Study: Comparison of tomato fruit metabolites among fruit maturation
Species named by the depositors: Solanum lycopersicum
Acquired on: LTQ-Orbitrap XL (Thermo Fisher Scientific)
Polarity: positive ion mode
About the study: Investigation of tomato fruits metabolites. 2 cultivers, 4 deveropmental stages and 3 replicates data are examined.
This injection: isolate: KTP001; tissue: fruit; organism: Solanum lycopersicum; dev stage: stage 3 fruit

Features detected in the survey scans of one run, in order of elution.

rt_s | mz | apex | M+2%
1086 | 444.270 | 4.5e4 | -
1087 | 320.186 | 1.5e5 | -
1087 | 199.182 | 1.2e5 | -
1087 | 517.275 | 5.1e4 | -
1087 | 424.218 | 3.9e4 | -
1089 | 500.249 | 4.9e4 | -
1089 | 578.330 | 4.0e4 | -
1093 | 506.202 | 6.4e4 | -
1095 | 330.264 | 4.2e4 | -
1099 | 327.014 | 4.8e4 | -
1100 | 327.030 | 4.4e4 | -
1102 | 327.036 | 5.7e4 | -
1102 | 410.144 | 4.5e4 | -
1104 | 199.180 | 8.9e4 | -
1104 | 436.342 | 5.6e4 | -
1104 | 327.042 | 5.4e4 | -
1104 | 290.196 | 5.3e4 | -
1104 | 577.889 | 4.0e4 | -
1106 | 371.206 | 8.4e4 | -
1106 | 209.154 | 4.7e4 | -
1106 | 235.175 | 4.0e4 | -
1112 | 327.036 | 5.8e4 | -
1114 | 586.249 | 5.0e4 | -
1117 | 536.249 | 6.7e4 | -
1119 | 698.302 | 2.6e5 | -
1119 | 440.191 | 1.4e5 | -
1119 | 344.149 | 7.3e4 | -
1119 | 506.202 | 4.0e4 | -
1121 | 517.134 | 7.0e4 | -
1121 | 261.112 | 5.7e4 | -
1121 | 578.269 | 3.6e4 | -
1123 | 499.123 | 6.0e4 | -
1123 | 327.023 | 5.7e4 | -
1123 | 578.044 | 4.0e4 | -
1125 | 1003.403 | 4.7e4 | -
1127 | 199.186 | 6.4e4 | -
1127 | 500.249 | 5.0e4 | -
1127 | 578.097 | 4.4e4 | -
1127 | 273.076 | 3.8e4 | -
1128 | 320.186 | 1.3e5 | -
1128 | 517.275 | 8.8e4 | -
1128 | 435.128 | 4.4e4 | -
1130 | 578.314 | 4.7e4 | -
1134 | 772.448 | 5.6e4 | -
1136 | 327.027 | 6.2e4 | -
1138 | 199.181 | 1.3e5 | -
1140 | 578.297 | 4.1e4 | -
1140 | 578.348 | 3.7e4 | -
1141 | 295.102 | 2.5e5 | -
1141 | 457.155 | 1.4e5 | -
1141 | 652.406 | 1.3e5 | -
1141 | 325.113 | 1.2e5 | -
1141 | 327.039 | 5.0e4 | -
1141 | 578.471 | 3.6e4 | -
1143 | 327.018 | 6.2e4 | -
1143 | 578.458 | 3.6e4 | -
1145 | 125.986 | 9.0e4 | -
1145 | 199.184 | 8.5e4 | -
1147 | 348.202 | 4.0e4 | -
1147 | 551.212 | 3.9e4 | -
1149 | 343.102 | 2.0e5 | -
1149 | 568.239 | 1.9e5 | -
1149 | 325.092 | 1.0e5 | -
1149 | 209.117 | 7.7e4 | -
1149 | 163.039 | 5.7e4 | -
1151 | 841.350 | 1.2e5 | -
1151 | 302.233 | 7.8e4 | -
1151 | 199.185 | 5.7e4 | -
1151 | 505.140 | 3.4e4 | -
1153 | 235.185 | 6.2e4 | -
1155 | 632.320 | 1.7e5 | -
1155 | 578.201 | 3.5e4 | -
1157 | 790.459 | 2.0e5 | 11
1157 | 628.406 | 6.3e4 | -
1157 | 772.448 | 3.9e4 | -
1160 | 503.191 | 5.6e4 | -
1160 | 538.228 | 4.3e4 | -
1162 | 327.022 | 6.3e4 | -
1162 | 487.124 | 4.9e4 | -
1162 | 918.506 | 3.6e4 | -
1162 | 336.202 | 3.4e4 | -
1164 | 595.166 | 1.9e5 | -
1164 | 492.244 | 6.1e4 | -
1164 | 578.107 | 4.3e4 | -
1164 | 235.175 | 3.9e4 | -
1170 | 517.134 | 9.9e4 | -
1173 | 818.914 | 3.5e4 | -
1175 | 327.034 | 4.8e4 | -
1175 | 578.252 | 3.5e4 | -
1177 | 578.113 | 4.0e4 | -
1177 | 251.185 | 3.6e4 | -
1181 | 141.959 | 1.3e5 | -
1181 | 404.191 | 5.5e4 | -
1181 | 586.250 | 4.0e4 | -
1181 | 327.042 | 3.8e4 | -
1183 | 325.092 | 5.0e4 | -
1183 | 235.176 | 4.5e4 | -
1183 | 387.165 | 4.3e4 | -
1184 | 225.112 | 6.4e4 | -
1184 | 712.281 | 5.5e4 | -
1184 | 507.150 | 4.7e4 | -
1184 | 207.102 | 4.0e4 | -
1186 | 282.218 | 2.9e5 | -
1186 | 199.181 | 9.2e4 | -
1188 | 330.264 | 4.0e4 | -
1190 | 665.282 | 1.2e5 | -
1192 | 578.359 | 5.0e4 | -
1192 | 188.165 | 4.1e4 | -
1192 | 350.217 | 4.0e4 | -
1201 | 199.180 | 7.7e4 | -
1201 | 327.036 | 5.4e4 | -
1201 | 340.152 | 3.4e4 | -
1203 | 679.297 | 2.8e5 | -
1203 | 695.292 | 1.3e5 | -
1203 | 677.282 | 6.1e4 | -
1203 | 199.186 | 5.5e4 | -
1205 | 814.458 | 1.8e5 | -
1205 | 295.102 | 1.2e5 | -
1205 | 644.320 | 9.4e4 | -
1205 | 325.113 | 5.7e4 | -
1205 | 457.155 | 4.6e4 | -
1205 | 652.405 | 4.5e4 | -
1207 | 610.395 | 6.3e4 | -
1211 | 578.254 | 4.6e4 | -
1213 | 327.048 | 6.4e4 | -
1213 | 172.153 | 4.8e4 | -
1213 | 578.300 | 3.6e4 | -
1214 | 158.003 | 2.9e5 | -
1214 | 388.175 | 8.2e4 | -
1214 | 128.071 | 7.9e4 | -
1214 | 246.170 | 4.1e4 | -
1214 | 151.097 | 3.7e4 | -
1214 | 239.164 | 3.4e4 | -
1216 | 199.181 | 9.8e4 | -
1216 | 568.239 | 8.3e4 | -
1216 | 327.041 | 5.2e4 | -
1216 | 420.259 | 3.7e4 | -
1218 | 209.117 | 7.1e4 | -
1218 | 578.059 | 3.6e4 | -
1222 | 457.207 | 9.7e4 | -
1227 | 327.032 | 5.4e4 | -
1229 | 374.196 | 8.4e4 | -
1229 | 536.249 | 7.3e4 | -
1231 | 578.150 | 3.8e4 | -
1233 | 841.351 | 4.9e4 | -
1233 | 577.983 | 4.1e4 | -
1235 | 199.187 | 6.1e4 | -
1237 | 550.228 | 6.3e4 | -
1237 | 318.227 | 4.1e4 | -
1237 | 302.196 | 3.7e4 | -
1239 | 199.184 | 6.7e4 | -
1239 | 577.961 | 3.6e4 | -
1240 | 592.384 | 4.7e4 | -
1240 | 448.254 | 4.3e4 | -
1242 | 538.218 | 9.0e4 | -
1242 | 637.333 | 7.7e4 | -
1242 | 327.044 | 5.1e4 | -
1242 | 325.092 | 4.2e4 | -
1244 | 199.180 | 9.4e4 | -
1244 | 163.039 | 5.9e4 | -
1246 | 314.139 | 7.7e4 | -
1246 | 702.261 | 6.6e4 | -
1246 | 327.035 | 6.2e4 | -
1248 | 199.176 | 6.2e4 | -
1248 | 110.060 | 3.9e4 | -
1250 | 457.155 | 1.5e5 | -
1250 | 650.390 | 1.4e5 | -
1250 | 1268.591 | 6.2e4 | -
1250 | 830.453 | 4.9e4 | -
1250 | 976.512 | 4.6e4 | -
1250 | 177.034 | 3.7e4 | -
1252 | 536.249 | 8.1e4 | -
1252 | 454.226 | 4.8e4 | -
1252 | 652.318 | 3.6e4 | -
1252 | 578.315 | 3.6e4 | -
1252 | 259.081 | 3.5e4 | -
1256 | 199.180 | 1.1e5 | -
1256 | 644.321 | 1.0e5 | -
1256 | 578.292 | 4.1e4 | -
1257 | 814.459 | 2.1e5 | 12
1257 | 235.184 | 6.2e4 | -
1259 | 659.326 | 5.8e4 | -
1259 | 209.154 | 5.7e4 | -
1263 | 550.228 | 1.0e5 | -
1265 | 388.175 | 2.3e5 | -
1267 | 567.255 | 5.1e4 | -
1267 | 198.149 | 4.1e4 | -
1269 | 151.096 | 3.8e4 | -
1270 | 111.044 | 3.6e4 | -
1272 | 101.833 | 6.1e4 | -
1272 | 327.029 | 5.0e4 | -
1274 | 592.384 | 1.8e5 | -
1274 | 607.265 | 7.1e4 | -
1274 | 430.331 | 5.8e4 | -
1274 | 578.019 | 4.1e4 | -
1276 | 563.786 | 1.1e5 | -
1276 | 482.759 | 5.0e4 | -
1276 | 686.266 | 5.0e4 | -
1276 | 376.233 | 3.7e4 | -
1277 | 841.350 | 2.6e5 | -
